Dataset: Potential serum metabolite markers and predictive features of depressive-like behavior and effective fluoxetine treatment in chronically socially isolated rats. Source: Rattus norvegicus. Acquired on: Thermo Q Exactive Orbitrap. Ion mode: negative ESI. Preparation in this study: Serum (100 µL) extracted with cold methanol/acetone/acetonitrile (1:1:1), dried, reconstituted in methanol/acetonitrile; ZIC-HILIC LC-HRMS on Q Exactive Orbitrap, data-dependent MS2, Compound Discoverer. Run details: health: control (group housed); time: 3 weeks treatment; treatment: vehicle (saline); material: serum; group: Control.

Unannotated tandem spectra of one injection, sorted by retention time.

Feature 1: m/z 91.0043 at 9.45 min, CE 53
53.6597  1.00
59.6950  0.92

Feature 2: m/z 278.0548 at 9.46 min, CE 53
59.0275  0.61
63.9594  0.64
80.9005  0.59
91.0299  1.00
146.0647  0.74

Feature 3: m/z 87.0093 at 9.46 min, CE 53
84.7352  0.23
87.0093  1.00

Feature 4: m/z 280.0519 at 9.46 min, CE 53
60.5486  0.52
63.5619  0.53
64.0080  0.56
72.9814  0.57
91.9756  1.00
133.2686  0.65
167.6663  0.67
212.7452  0.55

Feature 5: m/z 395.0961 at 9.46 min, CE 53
91.9736  0.07
95.0992  0.05
215.0339  1.00
264.9617  0.06

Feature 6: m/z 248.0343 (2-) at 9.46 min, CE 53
59.0139  0.15
71.0142  0.14
79.9577  0.95
85.0304  0.10
93.0355  0.20
108.0550  0.11
115.3883  0.10
119.0519  0.49
121.0311  1.00
135.0468  0.14
151.9936  0.12
241.0880  0.17
321.0450  0.49
436.2579  0.11

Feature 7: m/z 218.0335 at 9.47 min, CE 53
51.3981  0.69
59.3326  1.00
61.5212  0.69
64.5268  0.81
69.6225  0.79
69.9899  0.73
72.9496  0.78
73.8288  0.79
78.2662  0.73
82.7284  0.85
87.2472  0.82
123.4375  0.91
158.5484  0.84
181.3057  0.86

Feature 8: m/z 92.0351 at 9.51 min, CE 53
51.5564  0.07
92.0350  1.00

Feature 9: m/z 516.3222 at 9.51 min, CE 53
78.9594  1.00
130.1095  0.07
168.0446  0.08
172.0774  0.08
267.2605  0.08
510.8886  0.09

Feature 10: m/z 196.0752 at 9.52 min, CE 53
50.0087  0.03
59.0137  0.24
60.8988  0.03
72.0809  0.03
72.9434  0.03
146.0833  0.35
160.8432  1.00

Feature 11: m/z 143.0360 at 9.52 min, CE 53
53.5879  0.25
53.6187  0.27
71.0139  1.00
77.7843  0.27
78.4798  0.28
85.0301  0.91
121.5507  0.30
125.2475  0.29
127.1872  0.31

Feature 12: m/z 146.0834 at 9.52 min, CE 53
59.0137  1.00
99.9830  0.02
105.8887  0.02
146.0836  0.15

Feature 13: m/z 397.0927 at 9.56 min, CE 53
69.9186  0.04
91.9753  0.13
217.0302  1.00
248.0976  0.04

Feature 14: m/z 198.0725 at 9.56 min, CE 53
59.0137  0.19
59.9882  0.04
71.8982  0.04
91.9754  0.04
125.9079  0.04
132.9046  0.03
146.0835  0.24
160.8431  0.41
162.8404  1.00

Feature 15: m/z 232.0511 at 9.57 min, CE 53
66.0165  0.69
91.9748  1.00
146.0845  0.90
217.7672  0.65

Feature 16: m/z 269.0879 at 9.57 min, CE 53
76.0446  0.44
89.0252  1.00
91.9742  0.59
149.1360  0.45
163.1108  0.44
258.9390  0.45

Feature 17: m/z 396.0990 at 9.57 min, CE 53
65.0148  0.31
91.9749  0.53
94.0134  0.39
197.1880  0.32
215.0340  1.00
216.0367  0.99
264.0527  0.37
277.1825  0.41

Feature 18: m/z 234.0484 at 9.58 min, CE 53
59.9626  0.74
68.8255  0.67
91.9733  0.69
146.0834  1.00

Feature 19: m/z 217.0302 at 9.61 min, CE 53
75.3966  0.25
84.3573  0.22
84.8327  0.23
101.8270  0.22
118.3517  0.22
131.4131  0.24
148.2901  0.25
153.0804  0.24
217.0307  1.00

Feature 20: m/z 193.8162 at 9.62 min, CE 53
52.9433  0.06
55.0180  0.07
70.9461  0.09
71.9822  0.07
91.9768  0.10
158.8478  1.00
193.8164  0.46

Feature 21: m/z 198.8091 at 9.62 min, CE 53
51.8378  0.22
52.2877  0.23
63.6141  0.31
97.2398  0.27
161.8431  0.48
163.8411  1.00
198.8094  0.57

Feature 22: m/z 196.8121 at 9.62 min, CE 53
55.3790  0.30
78.4126  0.34
89.4128  0.35
139.9233  0.35
150.6288  0.34
161.8435  1.00
165.7308  0.38
183.3110  0.39

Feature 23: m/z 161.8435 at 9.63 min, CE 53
50.2950  0.09
54.1586  0.08
91.9732  0.12
128.7830  0.11
136.4477  0.10
138.6919  0.11
142.6740  0.10
161.8436  1.00

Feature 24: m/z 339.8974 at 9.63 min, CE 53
54.0765  0.42
85.0181  0.45
91.9740  1.00
201.8841  0.45

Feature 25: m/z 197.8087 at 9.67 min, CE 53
72.9433  0.01
160.8433  0.36
162.8403  1.00
197.8088  0.16

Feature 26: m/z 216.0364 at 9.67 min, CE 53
50.7498  0.34
57.9315  0.37
61.6275  0.36
68.2303  0.35
70.2797  0.44
76.7210  0.40
90.2283  0.34
97.3730  0.42
108.3923  0.43
123.4020  0.37
134.6198  0.43
136.4074  0.37
208.1729  0.39
216.0367  1.00

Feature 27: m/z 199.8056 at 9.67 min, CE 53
91.9726  0.17
91.9773  0.20
162.8406  1.00
164.8373  0.78
199.8056  0.65

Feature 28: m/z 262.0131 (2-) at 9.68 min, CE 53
53.8350  0.08
54.5398  0.08
59.0136  0.10
60.6204  0.08
71.0139  0.09
79.9580  0.57
85.0297  0.10
88.6030  0.09
91.9754  0.09
117.0359  0.26
268.0385  0.21
269.0460  1.00
349.0015  0.48

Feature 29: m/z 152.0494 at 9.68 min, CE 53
70.5164  0.78
91.7881  0.83
107.5325  1.00
116.2884  1.00

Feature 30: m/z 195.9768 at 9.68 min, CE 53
50.9336  0.02
70.9462  0.09
72.9433  0.11
89.9704  0.03
91.9766  0.03
111.9847  0.02
160.8433  1.00
